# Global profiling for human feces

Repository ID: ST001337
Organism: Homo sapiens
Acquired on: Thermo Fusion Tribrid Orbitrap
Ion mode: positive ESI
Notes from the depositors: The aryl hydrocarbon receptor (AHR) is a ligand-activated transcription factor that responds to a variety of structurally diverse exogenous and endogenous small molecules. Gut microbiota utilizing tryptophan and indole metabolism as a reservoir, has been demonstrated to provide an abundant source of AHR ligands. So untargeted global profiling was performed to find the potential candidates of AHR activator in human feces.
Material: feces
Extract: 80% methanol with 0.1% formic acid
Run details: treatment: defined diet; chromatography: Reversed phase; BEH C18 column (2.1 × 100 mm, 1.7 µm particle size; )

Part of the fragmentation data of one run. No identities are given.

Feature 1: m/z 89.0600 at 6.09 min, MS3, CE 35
72.035  1000
73.008  859
73.105  898
75.517  928
80.843  929
84.515  854
85.055  862

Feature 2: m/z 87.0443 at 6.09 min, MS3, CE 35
60.003  916
74.260  899
80.589  1000
81.720  790
87.045  866

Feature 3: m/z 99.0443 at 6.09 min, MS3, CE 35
99.045  1000

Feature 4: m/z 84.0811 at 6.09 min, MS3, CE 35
55.054  32
56.050  359
67.055  27
82.065  83
84.081  1000

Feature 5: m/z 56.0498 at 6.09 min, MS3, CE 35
51.479  953
51.819  1000

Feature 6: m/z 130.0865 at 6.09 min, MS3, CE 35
52.382  1000
54.855  875
58.371  792
63.007  989
63.014  845
64.648  813
65.847  817
69.558  910
72.707  839
85.542  880
88.279  833
88.984  830
94.255  842
101.750  910
107.656  985
109.420  876
117.604  798
118.685  878

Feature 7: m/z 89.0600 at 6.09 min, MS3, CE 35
73.811  1000
76.392  929
79.160  833
84.499  708
86.669  766

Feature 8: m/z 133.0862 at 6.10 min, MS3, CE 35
76.947  452
89.060  1000
109.145  427

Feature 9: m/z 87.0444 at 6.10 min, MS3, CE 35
50.564  962
51.636  824
52.503  841
54.531  750
55.972  857
56.699  707
59.235  755
60.513  941
61.622  798
63.252  1000
69.342  792
69.962  889
71.355  846
78.647  768
78.821  741
80.167  950
82.781  824
84.736  771

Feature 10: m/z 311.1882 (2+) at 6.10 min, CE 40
55.054  111
57.034  259
73.029  133
78.285  46
84.081  73
87.044  145
89.060  1000
95.086  48
99.045  53
101.060  165
122.495  45
133.086  230
145.086  118
178.271  93
178.288  86
202.080  57
353.186  48
463.711  47

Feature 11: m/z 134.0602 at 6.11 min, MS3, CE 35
79.054  186
105.034  210
106.066  545
116.050  97
134.060  1000

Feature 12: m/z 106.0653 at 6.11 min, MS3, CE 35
51.023  58
53.853  36
57.532  36
73.610  32
77.039  836
79.054  617
84.272  40
95.049  265
106.065  1000

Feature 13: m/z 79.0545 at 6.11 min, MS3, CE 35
51.023  231
58.070  46
63.024  42
77.039  1000
79.054  394

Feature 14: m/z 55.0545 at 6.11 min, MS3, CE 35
50.433  1000
52.002  980

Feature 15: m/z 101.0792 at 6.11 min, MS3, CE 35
50.449  824
59.832  782
61.705  802
65.308  747
68.982  733
69.754  719
71.108  773
73.541  817
75.431  851
79.300  898
83.571  901
83.675  756
85.819  792
85.869  769
89.092  1000
96.830  739
99.121  764
101.078  958

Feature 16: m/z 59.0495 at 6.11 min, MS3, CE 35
50.854  888
52.514  880
55.920  1000

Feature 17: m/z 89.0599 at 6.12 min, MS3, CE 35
52.006  827
55.099  1000
59.005  892
59.541  879
60.002  908
60.325  916
63.886  825
64.476  823
67.400  859
68.432  836
73.046  816
74.271  920
74.595  947
78.806  935
80.899  914
84.108  822
84.609  816
85.591  962

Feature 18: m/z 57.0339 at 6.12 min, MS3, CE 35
50.945  796
51.444  709
51.450  807
52.468  838
53.812  1000
54.058  772
54.180  854
54.244  691

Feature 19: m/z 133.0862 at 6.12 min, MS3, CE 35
50.203  763
51.661  844
54.565  782
62.673  762
72.551  767
74.204  782
77.351  798
78.364  747
80.395  792
81.448  770
87.284  805
91.134  783
92.124  837
93.293  1000
101.917  717
107.380  835
127.533  919
129.699  752

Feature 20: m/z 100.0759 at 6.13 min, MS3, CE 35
55.055  98
56.050  467
57.482  61
82.065  87
100.076  1000

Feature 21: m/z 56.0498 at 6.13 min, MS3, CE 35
56.050  1000

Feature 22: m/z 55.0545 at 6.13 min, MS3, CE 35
50.295  1000
52.960  999

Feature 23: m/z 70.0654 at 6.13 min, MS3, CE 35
51.124  61
51.494  53
52.389  51
56.822  52
58.580  58
58.952  52
62.712  61
63.890  58
64.271  56
67.606  47
70.065  1000

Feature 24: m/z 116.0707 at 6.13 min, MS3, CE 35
54.171  883
56.934  906
81.302  1000
113.714  807

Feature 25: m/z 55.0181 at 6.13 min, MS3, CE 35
52.489  1000

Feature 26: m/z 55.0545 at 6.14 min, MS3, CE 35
53.657  727
54.168  905
54.484  784
54.866  1000
55.358  919

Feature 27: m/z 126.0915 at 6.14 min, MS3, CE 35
55.055  1000

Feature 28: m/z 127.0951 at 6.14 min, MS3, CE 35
55.055  1000
56.058  647

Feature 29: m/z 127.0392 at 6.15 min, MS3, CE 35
53.039  69
55.018  37
63.257  33
67.876  48
109.029  83
127.039  1000

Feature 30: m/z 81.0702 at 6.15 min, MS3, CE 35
53.039  1000
79.055  743
81.070  935

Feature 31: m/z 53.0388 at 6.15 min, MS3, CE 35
50.460  334
51.023  1000

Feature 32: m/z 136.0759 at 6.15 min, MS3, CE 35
77.039  1000
91.054  765
93.070  465
103.388  242
121.373  239
136.076  729

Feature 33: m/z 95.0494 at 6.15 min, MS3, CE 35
50.763  564
51.614  567
54.073  733
54.182  580
54.710  615
57.056  564
57.966  561
64.553  631
69.534  592
74.997  581
76.222  710
76.990  651
77.039  724
79.348  561
79.891  606
85.013  678
89.993  653
95.050  1000

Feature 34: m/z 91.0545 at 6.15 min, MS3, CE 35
65.039  294
91.055  1000

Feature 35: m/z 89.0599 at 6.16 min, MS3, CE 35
66.744  893
68.471  845
68.743  960
71.535  862
71.932  784
72.150  778
79.339  889
79.690  889
80.447  1000
81.141  958
82.687  817
83.849  753
85.993  868

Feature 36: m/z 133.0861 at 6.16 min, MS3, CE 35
65.587  674
65.966  620
66.715  657
67.617  577
69.998  681
73.002  585
78.602  601
79.791  686
80.152  582
80.535  607
89.061  1000
89.220  692
95.582  724
98.571  616
99.306  576
107.595  644
111.087  589
118.888  696

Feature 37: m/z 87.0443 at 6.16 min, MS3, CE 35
50.317  673
50.829  708
53.191  718
55.367  744
56.890  629
60.099  697
62.064  642
62.679  791
62.713  825
63.240  700
65.565  755
66.285  822
68.790  662
69.308  656
78.549  702
83.689  1000
84.719  671

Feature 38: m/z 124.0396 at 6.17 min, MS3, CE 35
60.408  42
78.034  221
80.050  475
96.045  129
124.040  1000

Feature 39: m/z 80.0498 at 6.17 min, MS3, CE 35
53.039  155
80.050  1000

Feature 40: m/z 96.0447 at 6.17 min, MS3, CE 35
68.051  129
78.034  278
86.807  52
96.044  1000

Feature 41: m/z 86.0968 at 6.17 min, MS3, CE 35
50.191  717
50.923  697
50.928  768
52.320  746
52.897  646
55.984  876
57.060  617
60.161  668
67.578  852
69.600  715
69.610  736
69.822  670
70.094  690
72.893  1000
79.156  773
80.707  917
80.928  698

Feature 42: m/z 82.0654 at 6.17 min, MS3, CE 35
55.054  1000
67.042  677
82.065  642

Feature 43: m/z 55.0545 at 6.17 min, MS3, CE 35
50.260  775
50.342  676
50.743  803
50.764  727
51.149  1000
51.546  842
51.610  800
52.009  844
52.209  905
52.898  818

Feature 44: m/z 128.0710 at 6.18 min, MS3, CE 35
51.096  804
53.386  786
53.889  930
55.448  987
55.678  844
59.687  785
62.496  805
62.743  893
67.678  828
69.905  832
72.493  873
75.938  792
85.966  1000
95.817  921
112.672  876
113.096  850
116.984  942
122.120  838

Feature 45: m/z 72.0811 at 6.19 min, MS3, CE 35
55.054  118
56.050  156
57.058  250
70.065  213
72.081  1000

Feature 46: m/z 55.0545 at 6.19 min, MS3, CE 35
51.004  1000
53.369  979

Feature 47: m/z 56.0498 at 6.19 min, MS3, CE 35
50.979  316
51.046  262
52.000  318
56.050  1000

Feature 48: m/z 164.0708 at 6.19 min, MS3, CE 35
77.039  81
91.054  155
93.058  29
93.071  77
95.049  90
108.044  24
108.081  62
122.060  36
126.055  37
136.076  1000
148.186  23
164.072  25

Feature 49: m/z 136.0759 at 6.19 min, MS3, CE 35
61.212  70
65.039  85
67.055  83
77.039  687
78.046  101
91.054  816
93.058  126
93.070  309
95.049  773
95.522  83
105.045  92
108.081  109
118.062  81
136.076  1000

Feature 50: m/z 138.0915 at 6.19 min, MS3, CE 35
54.439  98
83.311  96
89.771  108
91.055  99
94.066  252
95.073  258
123.068  931
138.092  1000

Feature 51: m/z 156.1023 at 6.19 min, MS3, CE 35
76.195  694
148.174  1000

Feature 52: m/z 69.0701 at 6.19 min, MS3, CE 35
55.509  1000

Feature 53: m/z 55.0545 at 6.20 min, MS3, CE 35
51.130  903
51.678  789
52.312  809
52.768  1000
52.835  990
53.138  885

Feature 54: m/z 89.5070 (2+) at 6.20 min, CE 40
55.935  154
59.318  36
72.045  85
72.081  91
72.937  1000
77.999  191
87.004  146
99.948  105
113.917  37
113.964  873
126.180  46
131.974  51
178.267  49
178.284  136

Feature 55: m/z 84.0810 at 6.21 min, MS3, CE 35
55.055  51
56.050  341
67.055  22
69.058  28
82.066  74
84.081  1000

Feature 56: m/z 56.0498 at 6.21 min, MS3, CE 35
50.827  944
52.217  789
54.124  1000

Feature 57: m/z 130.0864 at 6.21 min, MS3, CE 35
78.962  710
84.082  1000
85.567  856
98.554  761

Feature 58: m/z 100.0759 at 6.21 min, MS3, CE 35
71.402  678
100.076  1000

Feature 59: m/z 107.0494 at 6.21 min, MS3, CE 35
72.136  683
77.039  1000

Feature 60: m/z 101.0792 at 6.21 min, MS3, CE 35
56.050  1000
59.214  885
86.559  912

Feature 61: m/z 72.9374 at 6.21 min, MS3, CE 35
54.551  166
55.935  386
60.906  187
72.937  1000

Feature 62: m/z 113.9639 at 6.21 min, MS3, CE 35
66.997  107
72.938  1000

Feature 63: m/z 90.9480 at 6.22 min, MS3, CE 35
53.906  277
57.131  286
57.853  251
59.812  266
60.499  255
60.866  300
61.236  267
64.689  305
67.042  282
67.690  296
69.095  260
72.938  1000
75.989  254
76.655  256
80.511  287
81.611  305
85.869  276
89.203  264

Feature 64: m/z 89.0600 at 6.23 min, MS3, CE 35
71.960  1000
75.860  899
82.062  900

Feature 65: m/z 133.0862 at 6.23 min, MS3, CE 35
74.912  173
77.196  208
78.014  182
78.250  178
78.449  162
84.890  165
86.486  182
88.023  220
89.060  1000
93.696  180
94.039  196
95.082  188
95.632  185
105.692  162
111.596  199
117.219  182
119.313  159
125.062  175

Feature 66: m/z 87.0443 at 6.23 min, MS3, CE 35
56.935  508
68.639  616
87.044  1000

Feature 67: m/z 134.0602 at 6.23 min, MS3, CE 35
79.055  178
104.050  64
105.034  201
106.065  610
116.050  133
134.060  1000

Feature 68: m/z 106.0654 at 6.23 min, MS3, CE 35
51.023  65
77.039  783
79.054  616
95.049  254
106.065  1000

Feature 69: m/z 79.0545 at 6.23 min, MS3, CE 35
51.023  220
65.095  54
67.105  58
71.192  74
77.039  1000
79.054  350

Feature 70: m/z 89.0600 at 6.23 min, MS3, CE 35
65.963  871
68.030  1000
71.494  976
78.634  824
84.796  957

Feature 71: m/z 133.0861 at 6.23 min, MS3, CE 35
57.691  958
72.787  828
80.815  1000

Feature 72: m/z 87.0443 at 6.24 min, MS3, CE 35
51.852  892
58.633  1000

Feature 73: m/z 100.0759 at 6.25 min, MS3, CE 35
55.055  94
56.050  387
85.121  61
100.076  1000

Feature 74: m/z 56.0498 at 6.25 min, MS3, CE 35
51.416  210
56.050  1000
